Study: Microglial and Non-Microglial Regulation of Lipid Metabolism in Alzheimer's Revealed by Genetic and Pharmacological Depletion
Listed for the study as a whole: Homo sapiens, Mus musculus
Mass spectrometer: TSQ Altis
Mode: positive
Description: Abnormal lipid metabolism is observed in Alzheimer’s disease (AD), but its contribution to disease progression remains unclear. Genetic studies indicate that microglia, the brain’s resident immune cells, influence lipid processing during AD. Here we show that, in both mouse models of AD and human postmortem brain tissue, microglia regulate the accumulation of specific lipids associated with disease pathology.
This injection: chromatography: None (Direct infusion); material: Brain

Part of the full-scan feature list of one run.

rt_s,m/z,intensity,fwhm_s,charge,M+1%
25,699.4,5.1e5,28,-,-
25,636.4,5.0e5,31,-,-
25,688.9,3.9e5,5,-,-
25,614.4,3.6e5,25,-,-
25,608.9,3.6e5,8,-,-
25,703.5,3.6e5,4,-,-
25,660.5,3.3e5,5,-,-
25,907.7,3.1e5,23,-,-
26,711.3,1.2e6,22,-,-
26,802.6,9.5e5,24,-,-
26,760.1,4.7e5,4,-,-
26,870.5,4.2e5,4,1,62
26,580.0,3.8e5,8,-,-
26,873.7,3.6e5,17,1,86
26,810.0,3.6e5,8,-,-
26,894.8,3.6e5,5,-,-
26,957.9,3.6e5,6,-,-
26,650.3,3.5e5,20,-,-
26,639.6,3.5e5,7,-,-
26,567.2,3.4e5,5,-,-
26,883.4,3.4e5,15,-,-
26,989.1,3.4e5,7,-,-
26,906.0,3.4e5,6,-,-
26,991.6,3.3e5,14,-,-
26,624.1,3.3e5,7,-,-
26,578.9,3.3e5,15,-,-
26,628.9,3.2e5,7,-,-
26,953.2,3.2e5,5,-,-
26,859.0,3.1e5,4,-,-
26,962.4,3.1e5,9,-,-
26,815.6,7.1e5,15,-,-
26,868.7,5.4e5,7,1,61
26,704.5,5.2e5,16,-,-
26,730.9,5.1e5,4,-,-
26,867.5,4.6e5,13,1,76
26,604.9,4.5e5,6,-,-
26,649.4,4.4e5,3,-,-
26,578.0,4.2e5,5,-,-
26,599.4,4.2e5,19,-,-
26,726.4,4.0e5,35,-,-
